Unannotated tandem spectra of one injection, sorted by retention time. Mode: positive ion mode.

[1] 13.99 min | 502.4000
133.062=334
133.070=230
134.099=207
134.826=207
135.073=219
199.143=334
277.164=999
281.040=219
283.157=242
283.197=277
295.172=588
295.186=541
303.220=277
375.133=207
391.191=277
397.198=230
429.152=253
486.293=369

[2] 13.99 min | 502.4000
107.070=265
133.067=486
134.073=210
135.066=332
148.028=752
165.037=442
165.166=199
181.079=398
193.128=354
236.123=276
277.162=497
279.186=265
281.054=243
295.180=999
296.177=243
341.297=232
379.789=199
396.923=265
399.225=254
402.456=265
403.900=354
404.206=486
419.947=199
461.318=276
461.414=265
462.340=199

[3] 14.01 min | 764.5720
111.082=139
175.133=56
175.146=67
210.149=50
224.161=50
368.222=50
377.262=50
379.359=75
412.345=81
415.208=78
419.304=56
485.408=189
486.451=58
522.414=156
537.373=56
607.494=50
619.745=75
620.438=69
654.964=56
656.053=83
682.501=69
702.495=58
702.621=92
719.503=58
721.513=53
728.613=64
747.472=58
750.108=103
764.575=999

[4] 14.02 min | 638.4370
127.067=27
138.083=27
152.108=25
156.102=34
214.143=34
215.159=30
235.147=27
238.185=27
333.652=48
383.316=25
383.336=100
398.352=33
419.278=26
466.787=29
485.334=32
576.505=26
595.535=25
620.506=27
620.561=66
638.436=999

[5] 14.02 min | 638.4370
100.110=36
105.072=32
109.107=38
135.116=32
137.110=97
139.111=34
142.088=34
174.164=45
185.135=52
197.077=117
206.130=38
211.095=32
224.159=32
247.199=61
256.181=36
256.197=36
294.281=38
328.141=47
372.085=36
383.323=52
383.341=159
384.333=40
387.189=34
411.375=36
470.278=78
480.348=43
575.380=51
577.468=38
594.508=51
621.373=32
621.508=45
638.435=999

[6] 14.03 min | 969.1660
175.138=26
275.146=30
312.265=23
661.873=23
703.335=33
817.237=25
840.181=28
863.598=30
888.966=23
924.617=22
942.675=22
969.156=999

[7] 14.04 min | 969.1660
272.084=32
305.096=94
308.235=87
342.288=35
371.307=56
591.918=42
632.521=32
636.406=69
652.164=37
654.124=37
657.496=39
681.568=35
848.592=35
849.800=37
888.024=37
890.656=34
923.472=32
969.166=999

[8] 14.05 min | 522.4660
83.079=57
100.108=65
121.099=62
133.074=49
137.129=54
150.041=76
224.132=337
235.864=54
244.116=54
266.236=54
266.258=57
280.262=79
283.184=52
284.267=128
298.272=87
298.280=54
299.288=54
308.285=65
308.300=49
312.290=65
313.293=52
326.285=62
326.307=999
327.300=54
327.319=57
417.049=65
482.400=52
522.464=163

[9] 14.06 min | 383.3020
69.070=287
81.069=260
91.048=246
95.084=260
103.076=274
109.103=315
121.104=274
146.090=315
147.085=575
148.080=246
149.055=397
157.084=301
163.144=287
181.116=260
187.146=260
205.199=342
233.120=328
257.069=602
260.235=246
281.309=274
301.067=328
302.075=287
326.983=999
327.138=246
328.306=328
348.175=287
365.327=588

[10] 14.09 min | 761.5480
100.105=36
133.083=32
196.136=31
213.144=34
249.108=72
281.166=44
478.325=34
489.405=34
506.312=63
524.364=123
524.834=43
532.947=41
534.418=31
536.406=31
600.455=31
677.509=49
679.949=53
699.984=48
705.430=46
716.533=31
761.553=999

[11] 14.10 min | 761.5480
59.049=452
81.033=452
128.073=528
131.109=434
151.082=339
235.187=396
447.253=339
475.307=716
506.372=490
524.432=358
535.456=339
535.490=396
538.411=641
546.394=339
548.334=339
556.265=471
557.408=377
602.276=490
611.223=358
611.443=999
615.492=339
621.412=358
638.600=358
664.065=396
676.128=339
677.515=584
713.533=547
715.508=415
717.544=434
722.445=377

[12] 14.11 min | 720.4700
115.067=281
150.030=312
187.141=312
261.108=437
279.107=344
298.181=312
315.262=422
320.219=297
327.194=312
375.347=281
387.228=328
397.280=625
441.303=297
619.480=406
621.365=718
677.425=937
677.459=999
678.446=297
680.369=281
693.125=437

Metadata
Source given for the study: cover crops
Preparation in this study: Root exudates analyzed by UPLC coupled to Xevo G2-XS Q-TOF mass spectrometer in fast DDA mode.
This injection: material: root exudate
Study: CoverCrop RootExudates LCMS/MS DDA
